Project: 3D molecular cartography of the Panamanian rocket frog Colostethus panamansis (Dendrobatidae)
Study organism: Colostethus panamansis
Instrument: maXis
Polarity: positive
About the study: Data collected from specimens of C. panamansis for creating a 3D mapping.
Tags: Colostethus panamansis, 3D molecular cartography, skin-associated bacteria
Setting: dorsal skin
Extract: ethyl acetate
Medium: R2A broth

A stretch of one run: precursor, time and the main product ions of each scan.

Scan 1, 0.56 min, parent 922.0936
LARGE (above 10% of base peak):
922.0955
SMALL (below 10%):
479.8511 481.9481 561.5018 596.8698 709.8792 710.7067 801.8217

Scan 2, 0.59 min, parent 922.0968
LARGE (above 10% of base peak):
922.0875
SMALL (below 10%):
120.0781 312.1059 480.1640 485.7457 511.1118 631.8275 644.8463 646.8681 652.6967 678.0437 801.7320

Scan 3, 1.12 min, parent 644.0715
LARGE (above 10% of base peak):
122.9360 226.9704 232.9316 242.9469 304.9187 644.0678
SMALL (below 10%):
158.9783 174.9535 236.9243 238.9282 258.9226 288.9496 368.9128 378.9351

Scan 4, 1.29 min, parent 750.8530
LARGE (above 10% of base peak):
122.9346 124.9333 174.9535 190.9289 242.9458 258.9225 260.9202 274.8982 394.9099
SMALL (below 10%):
206.9051 226.9717 326.9154 378.9347 462.9010

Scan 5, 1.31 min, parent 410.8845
LARGE (above 10% of base peak):
122.9368 124.9359 190.9303 219.0945 328.1257
SMALL (below 10%):
116.0822 164.9409 177.0459 180.9169 206.9051 207.0679 272.0978 276.1347 294.1963

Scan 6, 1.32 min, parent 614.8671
LARGE (above 10% of base peak):
122.9379 135.9895 151.9646 180.9167 190.9317 206.9131 219.1017 225.0815 242.9517 256.0038 258.9290 271.9805 274.9015 277.9338

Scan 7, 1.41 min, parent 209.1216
LARGE (above 10% of base peak):
110.0846 136.1031
SMALL (below 10%):
98.9910 111.0899 126.0686 137.1053 148.1035 161.1287 163.1442 166.0797 181.1310 191.1182 192.0996 204.9660

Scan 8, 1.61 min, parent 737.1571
LARGE (above 10% of base peak):
116.0850 622.1088 623.1125
SMALL (below 10%):
118.1015 540.0764

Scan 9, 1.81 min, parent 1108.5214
LARGE (above 10% of base peak):
145.0668 163.0808 325.1542 326.1552 487.2323
SMALL (below 10%):
118.0992 127.0555 164.0850 271.1210 289.1248 327.1584 343.1714 488.2316 489.2275

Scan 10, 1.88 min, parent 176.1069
LARGE (above 10% of base peak):
112.0893 113.0936 130.1030
SMALL (below 10%):
112.0214 112.9678 113.0361 131.1086 146.0181 158.1006 159.1089 161.1218

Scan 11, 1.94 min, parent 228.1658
LARGE (above 10% of base peak):
98.0723 99.0673 141.0865 141.1192 142.1228 169.1188 184.9762 211.0997
SMALL (below 10%):
100.0120 124.0649 132.9394 170.1215 176.0970 202.9941

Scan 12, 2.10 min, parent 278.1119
LARGE (above 10% of base peak):
97.0412 114.1019 130.1023 143.0794 152.0543 154.1072 161.0867 166.0701 172.1199 196.1250 198.1353 216.1514 244.1449 262.1598
